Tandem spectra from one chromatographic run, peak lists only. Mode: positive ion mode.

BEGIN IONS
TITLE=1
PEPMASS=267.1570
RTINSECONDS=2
267.1573 100
249.1488 24
215.0238 23
179.0036 15
265.1391 14
197.0121 12
248.9393 9
239.9392 6
160.9927 5
102.9723 5
END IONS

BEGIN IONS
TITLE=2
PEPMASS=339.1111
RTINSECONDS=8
337.1056 100
163.0767 13
105.0340 10
308.9116 7
299.9024 6
339.1131 6
290.8963 5
314.9334 4
295.9175 4
269.9226 4
296.9194 4
294.9116 3
197.0153 3
313.9278 3
318.9050 3
320.8882 2
END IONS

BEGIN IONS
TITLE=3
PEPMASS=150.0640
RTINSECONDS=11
105.0354 100
95.0513 38
77.0395 19
106.0369 9
97.0081 7
END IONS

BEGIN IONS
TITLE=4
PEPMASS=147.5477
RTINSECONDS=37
105.0356 100
95.0499 28
77.0404 28
106.0399 8
143.0382 5
98.9764 5
END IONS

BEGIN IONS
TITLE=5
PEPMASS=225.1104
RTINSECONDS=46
146.0606 100
174.9847 43
225.1098 38
160.1123 25
223.1467 24
184.9704 22
128.0500 21
220.0289 20
105.0678 18
175.0397 17
120.0827 16
161.1145 16
152.0732 16
103.0557 15
110.0591 15
91.0543 14
105.0356 13
133.0174 13
END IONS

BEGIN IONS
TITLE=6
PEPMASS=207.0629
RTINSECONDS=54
118.0659 100
146.0607 99
143.0733 59
144.0805 49
132.0808 35
142.0673 31
174.9859 30
115.0545 26
159.0917 26
130.0656 22
188.0725 18
170.0613 14
156.9764 12
117.0603 11
184.9703 11
91.0548 10
147.0653 8
151.0379 8
END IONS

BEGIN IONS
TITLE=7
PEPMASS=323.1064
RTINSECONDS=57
171.0866 100
189.0695 85
107.0494 76
201.0661 73
160.0425 48
180.0909 37
217.0744 36
133.0296 35
275.0844 29
247.0897 27
128.0543 27
141.0487 27
173.0709 23
153.0532 23
134.0601 20
114.0378 18
199.0651 17
232.0800 17
END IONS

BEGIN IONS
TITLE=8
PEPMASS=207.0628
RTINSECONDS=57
118.0657 100
146.0606 85
144.0810 45
143.0737 42
132.0816 35
142.0664 33
115.0555 25
174.9861 25
130.0667 23
178.0503 19
170.0607 16
117.0589 15
132.0439 15
91.0548 11
160.0778 11
119.0678 10
156.9743 10
131.0729 9
END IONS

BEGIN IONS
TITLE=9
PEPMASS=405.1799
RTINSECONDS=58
217.0752 100
245.0703 77
199.0644 44
263.0804 35
235.0857 30
218.0790 9
227.0602 9
181.0542 9
246.0728 7
341.1637 5
200.0682 4
264.0833 4
236.0895 3
143.1062 3
359.1739 2
173.0475 1
228.0655 1
219.0750 1
END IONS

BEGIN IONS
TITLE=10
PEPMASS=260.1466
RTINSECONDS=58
171.0861 100
180.0913 52
217.0752 50
199.0646 26
118.0471 21
144.0630 17
127.0520 13
162.0816 13
235.0851 9
125.0967 9
151.0704 8
181.0542 6
173.0482 5
218.0792 5
107.0861 5
143.1072 4
109.0423 4
145.0169 4
END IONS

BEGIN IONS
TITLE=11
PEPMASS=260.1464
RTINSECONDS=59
171.0863 100
217.0751 53
180.0914 49
199.0646 28
118.0471 22
144.0631 16
127.0526 14
162.0817 14
125.0963 10
235.0858 8
151.0710 8
173.0492 5
181.0537 5
218.0788 5
107.0856 5
109.0428 5
143.1077 4
191.0589 4
END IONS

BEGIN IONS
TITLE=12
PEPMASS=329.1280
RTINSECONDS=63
149.0600 100
205.0388 44
105.0344 38
217.0746 32
187.0271 27
163.0384 17
277.1553 15
199.0634 14
253.1543 14
169.0206 13
235.1452 10
161.0505 10
223.0486 10
114.0914 10
203.0583 9
263.0500 9
235.0845 8
215.0584 8
END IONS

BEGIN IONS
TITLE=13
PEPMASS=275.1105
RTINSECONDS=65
234.9518 100
275.1098 69
252.9628 24
216.9432 16
217.1039 14
114.0917 10
235.9499 10
163.0288 8
217.0737 7
198.9322 7
259.1128 6
253.9596 6
236.9510 6
231.0820 5
215.0256 5
231.1110 5
127.0520 5
215.0607 4
END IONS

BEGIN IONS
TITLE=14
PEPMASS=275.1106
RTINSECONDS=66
234.9523 100
275.1111 51
252.9624 26
216.9408 14
114.0916 12
235.9512 12
217.1074 11
198.9312 9
259.1179 6
173.0650 6
215.0219 6
203.0601 5
185.1086 5
172.0611 4
236.9489 4
105.0339 4
199.0619 4
231.0811 4
END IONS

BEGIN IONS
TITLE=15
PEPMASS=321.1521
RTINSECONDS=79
303.1413 100
321.1527 33
304.1452 15
215.0219 13
229.0387 5
203.0600 5
247.0521 5
197.0151 4
163.0263 4
137.0591 4
185.0493 4
144.0831 4
305.1448 4
149.0651 3
205.0454 3
202.1009 3
102.0547 3
179.0012 3
END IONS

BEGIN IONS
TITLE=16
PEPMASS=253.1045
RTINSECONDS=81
234.9522 100
216.9415 18
203.0600 13
198.9309 8
235.9503 8
110.0722 7
174.9857 6
215.0223 5
236.9486 5
229.0386 5
251.1286 4
247.0513 4
185.0470 4
105.0348 4
221.0697 3
123.0447 3
156.0791 3
211.0281 3
END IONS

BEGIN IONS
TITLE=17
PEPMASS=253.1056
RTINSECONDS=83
234.9516 100
139.0397 12
198.9281 10
235.9517 10
236.9475 10
174.9858 10
227.0233 10
216.9395 10
245.0367 9
110.0716 6
110.9756 6
197.0136 5
209.0097 5
105.0370 5
123.0432 4
185.0491 4
156.0788 4
215.0223 4
END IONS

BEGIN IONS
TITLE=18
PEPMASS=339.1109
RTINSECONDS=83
337.1058 100
183.0992 38
181.0837 33
189.0683 16
105.0345 11
107.0485 10
225.1104 8
163.0759 8
160.0440 7
139.0415 7
123.0441 6
185.0487 5
215.0261 5
229.0401 5
137.0610 4
114.0612 4
136.0776 4
285.0626 4
END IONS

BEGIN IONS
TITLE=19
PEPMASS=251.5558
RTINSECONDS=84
234.9524 100
139.0400 83
123.0455 36
227.0214 36
245.0335 26
209.0149 24
128.9855 22
110.9748 20
197.0127 18
191.0008 15
216.9407 15
179.0010 14
215.0230 12
178.0893 11
198.9288 11
98.9752 10
146.9979 10
160.0761 9
END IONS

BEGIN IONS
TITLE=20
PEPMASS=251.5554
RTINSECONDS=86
234.9521 100
139.0394 81
227.0245 38
245.0340 22
110.9766 22
123.0455 20
128.9858 19
216.9398 19
197.0110 18
215.0205 17
209.0118 17
146.9972 15
191.0035 15
160.0773 11
147.0430 10
174.0280 10
199.0291 9
198.9274 9
END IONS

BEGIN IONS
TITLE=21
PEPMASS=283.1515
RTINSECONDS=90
283.1512 100
215.0586 54
239.0586 54
257.0701 47
223.0942 44
197.0468 31
147.0909 25
202.1080 24
217.0745 24
257.0344 20
239.0215 20
275.0807 19
281.1494 18
105.0358 17
233.0716 16
139.0386 16
265.1494 16
185.0482 16
END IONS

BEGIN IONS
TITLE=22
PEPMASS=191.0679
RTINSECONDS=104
171.0553 100
144.0454 37
189.0666 35
120.0444 34
162.0549 16
172.0582 14
161.0729 12
160.0768 7
116.0490 6
145.0529 6
133.0767 6
134.0598 6
121.0435 5
107.0486 3
95.0867 3
105.0462 3
65.0389 3
119.0380 3
END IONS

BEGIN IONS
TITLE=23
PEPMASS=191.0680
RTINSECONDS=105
171.0559 100
144.0447 41
120.0449 31
189.0665 27
161.0748 14
162.0562 12
172.0580 10
121.0442 8
116.0495 8
132.0782 7
160.0778 6
152.9518 6
145.0479 5
134.0604 5
134.9409 5
106.0655 4
143.0606 4
148.0372 4
END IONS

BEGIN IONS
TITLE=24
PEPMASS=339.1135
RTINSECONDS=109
337.1056 100
201.0658 54
141.0482 43
275.0856 40
160.0434 39
247.0885 23
187.0542 19
189.0693 19
105.0346 19
162.0552 17
114.0381 16
321.0924 16
169.0484 15
202.0697 12
178.0324 12
258.0589 12
163.0232 11
119.0491 11
END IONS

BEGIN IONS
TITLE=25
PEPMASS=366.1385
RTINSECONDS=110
160.0432 100
114.0365 42
217.0373 37
235.0484 25
366.1406 21
199.0288 17
113.0375 11
261.0315 8
161.0494 8
142.0362 7
181.0222 6
191.0610 6
105.0353 5
217.0815 5
317.1006 5
233.0773 5
162.0392 5
259.0507 5
END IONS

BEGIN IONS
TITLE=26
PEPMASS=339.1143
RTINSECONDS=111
337.1051 100
201.0664 75
141.0492 44
160.0431 43
275.0848 42
247.0897 37
187.0541 27
258.0591 18
321.0929 17
293.0975 17
232.0793 16
162.0543 15
134.0609 14
169.0486 14
105.0347 14
114.0374 13
188.0628 13
217.0390 13
END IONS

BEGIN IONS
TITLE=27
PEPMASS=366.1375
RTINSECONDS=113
160.0434 100
114.0382 31
217.0379 17
235.0505 12
366.1407 11
199.0273 9
151.0402 8
161.0427 7
113.0360 5
137.0598 4
235.0805 4
261.0265 4
142.0340 4
215.0251 4
167.0688 4
85.0400 3
181.0149 3
348.1843 3
END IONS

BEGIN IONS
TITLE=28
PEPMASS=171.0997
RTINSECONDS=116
111.0081 100
141.0557 26
126.0308 24
68.9980 9
124.0165 8
111.0434 7
84.9607 7
127.0378 5
141.0188 4
109.0281 4
113.0135 3
156.0447 3
81.0347 3
97.0079 3
110.0323 3
112.0114 3
122.0186 3
121.0318 3
END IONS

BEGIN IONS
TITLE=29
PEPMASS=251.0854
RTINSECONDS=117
234.9523 100
216.9413 19
198.9320 13
151.0405 11
215.0214 11
247.0379 6
179.0037 6
197.0148 5
163.0392 4
246.0065 4
235.0504 4
98.9772 4
199.0302 4
248.9412 4
156.9790 3
249.1518 3
116.9869 3
235.9564 3
END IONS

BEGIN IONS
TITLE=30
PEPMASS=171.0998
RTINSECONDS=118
111.0082 100
126.0326 37
141.0555 30
68.9994 15
111.0443 14
84.9617 10
124.0158 7
105.0341 7
79.0561 7
78.9976 6
141.0194 6
97.0087 6
81.0345 5
102.9702 5
139.0405 5
110.0367 5
65.0415 5
END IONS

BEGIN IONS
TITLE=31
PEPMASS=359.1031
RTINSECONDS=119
217.0382 100
235.0491 68
199.0270 31
163.0750 28
105.0337 21
340.9957 11
269.1008 9
183.1042 8
181.0170 8
259.0517 8
218.0431 7
164.0757 7
219.0511 6
167.0713 6
197.0135 6
168.0543 6
181.0489 6
201.0408 6
END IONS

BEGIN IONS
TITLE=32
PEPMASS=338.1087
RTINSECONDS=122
338.1081 100
167.0715 61
294.9167 54
312.9303 36
179.1196 34
201.0656 27
209.0816 26
114.0670 26
280.1573 22
137.0603 22
318.1898 20
285.0620 18
215.0249 18
105.0352 16
322.1740 15
308.9094 15
160.9908 14
197.0101 14
END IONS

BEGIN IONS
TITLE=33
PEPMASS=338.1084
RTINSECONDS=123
167.0706 100
338.1103 30
280.1541 21
294.9193 19
209.0809 19
168.0743 16
312.9307 14
114.1036 14
137.0602 12
276.9096 12
322.1740 11
177.0572 11
197.1302 9
215.0198 8
105.0350 8
114.0675 8
281.1613 7
235.0479 7
END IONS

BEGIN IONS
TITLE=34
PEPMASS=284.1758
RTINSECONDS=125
114.0670 100
217.0387 56
235.0497 38
89.0611 33
199.0281 32
267.0491 29
265.1530 25
105.0335 19
191.0567 18
267.1649 17
137.0609 17
173.0490 14
215.0235 13
185.0487 11
197.0134 11
217.0755 11
249.0366 10
221.1647 10
END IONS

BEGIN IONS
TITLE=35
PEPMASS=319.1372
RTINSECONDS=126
319.1368 100
261.1297 26
303.1420 12
277.1302 8
149.0586 6
203.0581 4
150.0636 4
221.0663 4
302.1215 4
233.0736 3
161.0647 3
105.0316 3
199.0345 3
137.0582 3
277.1007 3
259.1157 2
235.0484 2
299.0987 2
END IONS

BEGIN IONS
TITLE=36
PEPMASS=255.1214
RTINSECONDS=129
234.9513 100
237.1604 31
252.9612 29
216.9421 18
235.9519 13
105.0351 11
236.9521 10
193.1348 9
215.0238 9
198.9317 8
174.9844 7
255.1197 6
253.1553 6
98.0958 5
238.1652 5
123.0883 4
169.0506 4
165.1391 4
END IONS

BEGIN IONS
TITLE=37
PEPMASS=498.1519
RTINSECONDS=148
185.0819 100
153.0555 19
186.0847 9
154.0625 9
403.0925 8
259.0669 8
251.1259 8
268.0716 8
227.0926 8
209.0812 8
197.0820 7
170.0586 6
317.0858 5
194.0582 5
281.1034 5
313.0605 4
167.0708 4
133.0511 4
END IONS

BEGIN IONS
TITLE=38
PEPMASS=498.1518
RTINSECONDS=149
185.0818 100
153.0559 17
186.0850 10
268.0715 9
259.0657 8
403.0930 8
209.0816 8
227.0924 7
170.0587 6
154.0624 6
317.0859 6
251.1277 5
197.0811 5
219.0185 4
223.0553 4
167.0703 4
194.0583 4
313.0605 4
END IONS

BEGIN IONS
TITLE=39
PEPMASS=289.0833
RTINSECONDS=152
218.0935 100
148.0767 23
219.0963 16
241.0398 8
242.1750 7
107.0501 7
185.0824 7
203.0699 6
153.0550 5
223.0290 5
170.0968 5
270.1248 4
224.1656 4
146.0611 4
190.0974 3
259.0514 3
98.9762 3
125.0615 3
END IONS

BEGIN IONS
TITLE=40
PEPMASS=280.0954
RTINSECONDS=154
124.0880 100
108.0455 60
204.0450 59
156.0124 48
92.0507 38
213.1148 19
186.0343 15
125.0905 9
122.0724 8
205.0473 6
109.0483 5
110.0607 5
95.0615 5
93.0553 4
125.0740 4
157.0158 4
123.0795 4
265.1565 3
END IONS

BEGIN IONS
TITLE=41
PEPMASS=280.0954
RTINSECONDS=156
124.0881 100
108.0455 60
204.0451 59
156.0126 48
92.0507 35
213.1147 20
186.0346 15
125.0910 9
122.0722 8
205.0472 6
110.0610 6
109.0487 5
95.0617 5
157.0152 4
93.0555 4
125.0724 4
123.0795 4
214.1171 3
END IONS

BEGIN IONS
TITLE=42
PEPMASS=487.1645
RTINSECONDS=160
301.0748 100
209.0800 42
302.0780 16
210.0830 4
303.0723 4
226.0274 2
366.0638 2
241.1410 1
319.0861 1
261.0651 1
304.0748 1
304.1165 1
485.2047 1
138.0925 1
END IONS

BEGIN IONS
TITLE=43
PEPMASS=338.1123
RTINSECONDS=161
338.1106 100
114.0671 72
167.0719 70
160.0422 69
188.0601 62
234.1239 52
336.1837 44
137.0618 44
201.0669 42
114.0373 36
275.0846 35
217.0832 34
187.0526 33
189.0721 32
181.0547 30
247.0952 30
107.0512 29
322.2017 28
END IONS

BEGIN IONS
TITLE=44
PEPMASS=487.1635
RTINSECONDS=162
301.0768 100
209.0797 66
160.0432 54
366.0610 53
241.1435 52
362.1058 34
348.0514 30
181.0506 29
281.1391 29
138.0922 20
422.0741 18
283.1165 18
302.0775 17
235.1442 16
261.1121 15
277.1031 14
433.1988 14
299.1468 13
END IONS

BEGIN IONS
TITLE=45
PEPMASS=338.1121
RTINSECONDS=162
338.1117 100
137.0619 37
336.1847 33
160.0445 28
114.0671 28
336.2281 25
247.0894 24
109.0678 22
189.0703 22
107.0485 22
134.0611 22
138.0922 21
114.0385 21
165.0617 20
136.0769 20
149.0622 20
148.0767 19
320.1856 19
END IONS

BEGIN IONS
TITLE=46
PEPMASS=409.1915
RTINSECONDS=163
409.1908 100
391.1960 63
407.1914 37
339.1126 14
392.1998 12
347.1726 5
277.0760 5
321.1012 5
295.0879 3
237.1107 3
357.1251 3
393.2024 2
233.0847 2
203.0572 2
345.1865 2
160.0432 2
323.1191 2
295.1206 2
END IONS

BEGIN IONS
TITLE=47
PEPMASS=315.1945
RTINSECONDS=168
248.1044 100
149.0610 52
198.1504 28
233.0811 26
105.0347 24
244.1561 20
178.0883 13
137.0603 8
180.1403 7
150.0643 5
249.1075 5
146.0615 4
300.1344 3
232.0731 3
313.2122 3
199.1521 3
154.1252 3
313.1641 2
END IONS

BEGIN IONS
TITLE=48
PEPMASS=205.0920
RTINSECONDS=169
163.0295 100
181.0400 59
161.0672 52
145.0185 44
119.0028 38
189.0448 36
100.9923 36
139.0532 34
183.0793 33
126.0467 29
137.0137 25
148.0581 22
113.0367 17
143.0012 16
205.0922 15
174.9858 13
117.0395 11
149.0989 10
END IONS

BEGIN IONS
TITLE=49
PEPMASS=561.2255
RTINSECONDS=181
387.1357 100
249.0667 94
231.0563 56
213.0454 15
388.1389 15
250.0698 9
337.1075 7
389.1465 6
405.1468 5
232.0585 4
167.0717 3
267.0771 2
289.0607 2
305.0979 2
409.0979 2
251.0688 2
379.0844 2
427.1074 1
END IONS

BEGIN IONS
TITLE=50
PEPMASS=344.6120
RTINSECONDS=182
217.0769 100
235.0868 89
219.1089 79
163.0773 72
327.1779 71
105.0353 69
107.0498 53
181.0527 51
160.0457 42
189.0708 41
309.1661 40
199.0664 37
211.0778 32
221.1027 30
201.0991 27
220.1101 26
183.0991 26
225.0929 22
END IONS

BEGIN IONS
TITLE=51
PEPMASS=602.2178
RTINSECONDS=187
249.1147 100
250.1181 15
495.1580 8
521.1916 4
602.2192 4
251.1248 4
219.1042 4
167.0724 3
320.1043 3
187.0769 2
521.6932 2
233.1193 2
496.1615 2
237.1139 2
267.1253 2
477.1489 2
329.1112 1
537.1707 1
END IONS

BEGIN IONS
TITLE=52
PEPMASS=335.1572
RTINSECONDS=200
335.1571 100
313.1443 44
251.0832 31
207.0549 26
161.0670 24
149.0611 22
233.0729 22
163.0300 20
277.1001 20
150.0642 18
333.1861 15
137.0612 15
291.1314 14
181.0528 13
189.0459 13
183.0808 13
105.0361 13
267.1592 12
END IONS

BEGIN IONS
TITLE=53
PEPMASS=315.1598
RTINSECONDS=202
315.1600 100
149.0614 69
251.0830 51
207.0563 43
277.0985 36
233.0720 36
293.1462 33
105.0350 26
163.0293 22
161.0668 21
181.0416 18
183.0804 16
189.0456 16
196.0880 14
271.1327 13
218.1013 12
174.0751 11
227.1059 11
END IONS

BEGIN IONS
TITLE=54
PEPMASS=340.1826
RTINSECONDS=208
164.0725 100
165.0757 75
136.0771 58
245.0723 42
250.1583 38
263.0835 37
340.1865 31
163.0764 25
181.0509 25
338.2154 24
105.0358 24
137.0806 24
338.1688 23
182.0851 22
124.0768 20
227.0620 17
268.1686 16
338.1168 15
END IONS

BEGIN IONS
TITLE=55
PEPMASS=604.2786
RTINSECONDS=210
415.1690 100
263.0835 55
245.0727 30
416.1725 20
227.0619 9
264.0866 6
417.1737 4
433.1795 4
281.0939 3
246.0759 3
419.1619 1
265.0864 1
END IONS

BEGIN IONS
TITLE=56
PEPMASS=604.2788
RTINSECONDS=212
415.1688 100
263.0834 57
245.0727 30
416.1722 20
227.0619 9
264.0869 5
433.1792 4
417.1735 4
281.0938 3
246.0759 3
419.1623 1
265.0863 1
END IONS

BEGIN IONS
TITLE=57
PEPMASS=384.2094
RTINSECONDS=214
384.2098 100
258.1395 77
381.7027 32
89.0616 22
382.2029 20
133.0877 19
259.1420 14
381.2013 12
251.0824 9
177.1147 8
277.0994 8
257.1325 8
207.0570 8
233.0738 6
359.6877 5
365.1968 5
249.1075 4
196.0873 4
END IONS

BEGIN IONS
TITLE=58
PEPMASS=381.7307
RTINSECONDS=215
258.1395 100
89.0621 18
133.0878 17
259.1428 16
251.0839 16
277.0989 14
359.1880 13
211.1458 11
207.0564 11
233.0731 9
257.1324 9
218.1017 9
177.1139 8
193.1365 8
196.0879 8
161.0674 6
321.1267 6
174.0748 6
END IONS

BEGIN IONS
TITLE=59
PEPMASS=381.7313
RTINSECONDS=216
258.1395 100
211.1457 23
193.1356 15
259.1428 13
257.1304 9
379.2144 7
89.0623 5
379.1821 4
128.0546 4
183.1521 4
251.0849 4
380.2161 4
133.0871 4
181.0514 3
199.1248 3
277.0985 3
207.0563 3
213.1413 2
END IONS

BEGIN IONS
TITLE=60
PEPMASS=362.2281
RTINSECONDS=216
206.1204 100
235.1473 30
207.1232 14
218.1207 13
166.0886 11
192.1045 9
220.1364 6
217.1351 6
180.1034 5
146.1002 5
236.1509 4
360.2216 4
105.0359 4
175.1248 3
163.0769 3
160.1146 3
133.0895 3
219.1237 2
END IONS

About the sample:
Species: Homo sapiens
Mass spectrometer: impact
Material: feces
Extract: methanol-water (1:1)
Method: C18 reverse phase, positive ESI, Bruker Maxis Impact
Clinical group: healthy
Dataset: SEED Grants - - Fecal
